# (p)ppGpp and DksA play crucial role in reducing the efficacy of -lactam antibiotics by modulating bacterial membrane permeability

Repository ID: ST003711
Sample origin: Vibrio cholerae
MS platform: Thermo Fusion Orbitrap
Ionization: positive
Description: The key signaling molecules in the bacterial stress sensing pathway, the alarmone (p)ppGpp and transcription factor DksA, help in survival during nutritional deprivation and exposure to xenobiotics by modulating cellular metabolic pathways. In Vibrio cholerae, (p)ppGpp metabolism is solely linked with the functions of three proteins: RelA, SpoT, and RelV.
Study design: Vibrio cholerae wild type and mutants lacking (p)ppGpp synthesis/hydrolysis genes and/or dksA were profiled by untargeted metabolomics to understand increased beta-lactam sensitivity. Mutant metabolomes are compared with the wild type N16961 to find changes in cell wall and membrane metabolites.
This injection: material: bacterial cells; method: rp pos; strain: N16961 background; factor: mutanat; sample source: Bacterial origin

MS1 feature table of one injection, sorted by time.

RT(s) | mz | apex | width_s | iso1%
614 | 693.4702 | 9.1e3 | 39 | -
616 | 449.3867 | 2.9e4 | 7 | -
616 | 295.1879 | 1.0e4 | 23 | -
618 | 195.1743 | 3.1e4 | 9 | -
618 | 315.1948 | 2.5e4 | 11 | -
618 | 370.3317 | 2.1e4 | 9 | -
618 | 411.0938 | 2.0e4 | 7 | -
618 | 389.1119 | 1.9e4 | 9 | -
618 | 289.2163 | 1.8e4 | 25 | -
618 | 275.2370 | 1.3e4 | 20 | -
618 | 578.5228 | 1.3e4 | 43 | -
618 | 669.4469 | 1.2e4 | 59 | -
618 | 285.1851 | 1.2e4 | 14 | -
618 | 790.4309 | 1.0e4 | 32 | -
620 | 499.2690 | 3.0e4 | 9 | -
620 | 417.1393 | 2.7e4 | 9 | -
620 | 625.6322 | 2.7e4 | 48 | -
620 | 401.4102 | 2.4e4 | 30 | -
620 | 736.5122 | 2.1e4 | 39 | 53
620 | 507.8675 | 2.1e4 | 14 | 65
620 | 485.8542 | 2.0e4 | 11 | 62
620 | 256.2999 | 2.0e4 | 7 | -
620 | 353.3050 | 1.9e4 | 9 | -
620 | 379.2480 | 1.4e4 | 37 | -
620 | 724.5113 | 1.4e4 | 55 | -
620 | 510.3454 | 1.3e4 | 12 | -
620 | 883.5741 | 1.1e4 | 50 | -
620 | 247.2268 | 1.1e4 | 12 | -
620 | 617.5120 | 7.4e3 | 23 | -
621 | 357.2610 | 3.1e4 | 5 | -
621 | 521.4565 | 3.0e4 | 60 | 33
621 | 449.3602 | 2.6e4 | 18 | -
621 | 313.2348 | 2.2e4 | 14 | -
621 | 408.3085 | 2.0e4 | 7 | -
621 | 401.1670 | 2.0e4 | 9 | -
621 | 295.2255 | 1.6e4 | 16 | -
621 | 365.7337 | 1.4e4 | 41 | -
621 | 372.3111 | 1.3e4 | 7 | -
621 | 325.1774 | 9.2e3 | 23 | -
623 | 445.3138 | 2.9e4 | 9 | -
623 | 401.2875 | 2.7e4 | 9 | -
623 | 489.3399 | 2.7e4 | 9 | -
623 | 484.3846 | 2.6e4 | 11 | -
623 | 440.3582 | 2.0e4 | 7 | -
623 | 370.7577 | 1.8e4 | 39 | -
623 | 734.5331 | 1.8e4 | 32 | 49
623 | 396.3321 | 1.7e4 | 11 | -
623 | 444.4049 | 1.3e4 | 14 | -
623 | 386.7326 | 1.2e4 | 37 | -
623 | 732.5176 | 1.2e4 | 39 | -
623 | 303.1956 | 1.1e4 | 57 | -
625 | 528.4107 | 2.6e4 | 9 | -
625 | 572.4369 | 2.6e4 | 9 | -
625 | 616.4631 | 2.4e4 | 7 | -
625 | 533.3660 | 2.2e4 | 9 | -
625 | 621.4184 | 2.0e4 | 12 | -
625 | 577.3927 | 1.8e4 | 12 | -
625 | 603.5347 | 1.8e4 | 53 | -
625 | 660.4900 | 1.8e4 | 7 | -
625 | 775.5487 | 1.3e4 | 52 | -
625 | 429.7919 | 1.2e4 | 7 | -
625 | 676.5561 | 1.1e4 | 12 | 114
625 | 738.9924 | 9.3e3 | 14 | -
625 | 749.5318 | 8.9e3 | 14 | -
625 | 121.0165 | 7.8e3 | 7 | -
625 | 466.3189 | 7.5e3 | 9 | -
627 | 390.2850 | 2.6e4 | 9 | -
627 | 724.9770 | 2.1e4 | 20 | 91
627 | 522.5973 | 2.0e4 | 48 | 50
627 | 282.2792 | 2.0e4 | 12 | -
627 | 792.5744 | 1.4e4 | 34 | -
627 | 463.8411 | 1.3e4 | 9 | -
627 | 774.4591 | 1.1e4 | 16 | -
627 | 699.5949 | 1.0e4 | 11 | -
627 | 717.9684 | 7.8e3 | 20 | -
629 | 649.5516 | 2.8e4 | 18 | -
629 | 610.6124 | 1.4e4 | 34 | -
629 | 701.4925 | 1.2e4 | 21 | 72
629 | 565.5668 | 1.2e4 | 50 | -
629 | 269.2104 | 1.0e4 | 43 | -
629 | 140.9525 | 8.7e3 | 23 | -
629 | 728.5223 | 8.1e3 | 16 | -
630 | 354.4094 | 3.1e4 | 11 | -
630 | 284.3312 | 3.0e4 | 9 | -
630 | 328.3211 | 2.8e4 | 7 | -
630 | 882.5702 | 2.2e4 | 41 | -
630 | 469.3289 | 1.8e4 | 18 | -
630 | 298.3469 | 1.0e4 | 14 | -
630 | 722.1666 | 9.6e3 | 14 | -
630 | 372.3190 | 8.5e3 | 7 | -
632 | 416.3735 | 3.3e4 | 9 | -
632 | 767.6866 | 3.0e4 | 7 | -
632 | 475.2626 | 2.8e4 | 5 | -
632 | 517.4208 | 2.2e4 | 12 | -
632 | 471.4159 | 1.7e4 | 9 | -
632 | 105.0397 | 6.8e3 | 30 | -
632 | 759.5732 | 6.3e3 | 14 | -
634 | 287.2006 | 3.3e4 | 14 | -
634 | 457.4365 | 3.2e4 | 11 | -
634 | 414.4306 | 1.5e4 | 9 | -
